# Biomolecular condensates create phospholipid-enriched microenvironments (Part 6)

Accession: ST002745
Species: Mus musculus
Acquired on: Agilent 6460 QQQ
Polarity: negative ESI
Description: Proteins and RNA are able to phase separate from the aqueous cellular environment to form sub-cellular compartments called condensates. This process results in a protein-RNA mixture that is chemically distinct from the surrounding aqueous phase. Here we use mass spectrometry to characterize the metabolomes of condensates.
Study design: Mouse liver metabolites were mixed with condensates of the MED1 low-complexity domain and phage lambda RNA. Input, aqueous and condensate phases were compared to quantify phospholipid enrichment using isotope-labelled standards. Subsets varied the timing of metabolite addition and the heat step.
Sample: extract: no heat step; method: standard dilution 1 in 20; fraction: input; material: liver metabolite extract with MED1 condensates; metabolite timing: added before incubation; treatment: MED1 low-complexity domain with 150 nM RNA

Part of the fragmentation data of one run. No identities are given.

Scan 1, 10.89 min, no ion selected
255.200 999

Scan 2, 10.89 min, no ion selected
255.200 999

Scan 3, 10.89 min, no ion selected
255.200 999

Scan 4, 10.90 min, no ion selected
255.200 999

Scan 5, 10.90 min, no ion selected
255.200 999

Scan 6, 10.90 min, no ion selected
255.200 999

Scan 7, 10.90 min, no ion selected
255.200 999

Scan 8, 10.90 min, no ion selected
255.200 999

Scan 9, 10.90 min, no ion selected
255.200 999

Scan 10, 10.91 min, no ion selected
255.200 999

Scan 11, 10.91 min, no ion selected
255.200 999

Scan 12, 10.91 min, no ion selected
255.200 999

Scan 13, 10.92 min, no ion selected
255.200 999

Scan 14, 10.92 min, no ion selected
255.200 999

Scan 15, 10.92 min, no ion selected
255.200 999

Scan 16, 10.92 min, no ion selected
255.200 999

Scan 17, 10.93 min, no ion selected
255.200 999

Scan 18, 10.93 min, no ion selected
255.200 999

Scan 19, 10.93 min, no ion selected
255.200 999

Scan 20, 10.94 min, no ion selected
255.200 999

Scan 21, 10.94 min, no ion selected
255.200 999

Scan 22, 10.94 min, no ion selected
255.200 999

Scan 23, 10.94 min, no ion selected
255.200 999

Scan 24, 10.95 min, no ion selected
255.200 999

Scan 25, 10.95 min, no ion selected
255.200 999

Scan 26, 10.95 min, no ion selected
255.200 999

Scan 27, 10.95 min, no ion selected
255.200 999

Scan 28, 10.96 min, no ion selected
255.200 999

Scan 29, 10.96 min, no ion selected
255.200 999

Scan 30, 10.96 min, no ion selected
255.200 999

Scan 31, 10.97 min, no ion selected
255.200 999

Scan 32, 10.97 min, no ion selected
255.200 999

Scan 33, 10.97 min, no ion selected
255.200 999

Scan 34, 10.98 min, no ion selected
255.200 999

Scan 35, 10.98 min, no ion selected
255.200 999

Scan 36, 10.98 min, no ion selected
255.200 999

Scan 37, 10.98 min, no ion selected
255.200 999

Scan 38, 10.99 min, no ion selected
255.200 999

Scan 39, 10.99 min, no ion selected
255.200 999

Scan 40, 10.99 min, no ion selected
255.200 999

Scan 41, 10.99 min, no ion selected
255.200 999

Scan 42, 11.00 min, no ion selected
255.200 999

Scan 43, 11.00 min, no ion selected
255.200 999

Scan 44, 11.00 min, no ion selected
255.200 999

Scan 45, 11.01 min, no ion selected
255.200 999

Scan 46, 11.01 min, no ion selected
255.200 999

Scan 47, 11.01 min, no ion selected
255.200 999

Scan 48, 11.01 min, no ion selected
255.200 999

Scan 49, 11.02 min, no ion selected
255.200 999

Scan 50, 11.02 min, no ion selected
255.200 999

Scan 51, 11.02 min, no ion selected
255.200 999

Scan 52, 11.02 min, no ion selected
255.200 999

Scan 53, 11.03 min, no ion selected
255.200 999

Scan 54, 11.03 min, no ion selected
255.200 999

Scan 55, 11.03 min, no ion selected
255.200 999

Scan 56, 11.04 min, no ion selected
255.200 999

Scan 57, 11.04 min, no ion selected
255.200 999

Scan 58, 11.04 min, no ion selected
255.200 999

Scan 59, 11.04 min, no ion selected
255.200 999

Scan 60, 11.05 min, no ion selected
255.200 999

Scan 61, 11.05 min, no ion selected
255.200 999

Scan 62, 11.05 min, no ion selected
255.200 999

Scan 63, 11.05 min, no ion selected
255.200 999

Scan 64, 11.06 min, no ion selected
255.200 999

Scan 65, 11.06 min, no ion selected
255.200 999

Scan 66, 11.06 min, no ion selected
255.200 999

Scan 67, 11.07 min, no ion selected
255.200 999

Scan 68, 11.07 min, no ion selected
255.200 999

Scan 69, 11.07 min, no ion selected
255.200 999

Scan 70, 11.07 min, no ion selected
255.200 999

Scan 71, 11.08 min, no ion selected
255.200 999

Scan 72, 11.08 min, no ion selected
255.200 999

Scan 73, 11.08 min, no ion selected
255.200 999

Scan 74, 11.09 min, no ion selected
255.200 999
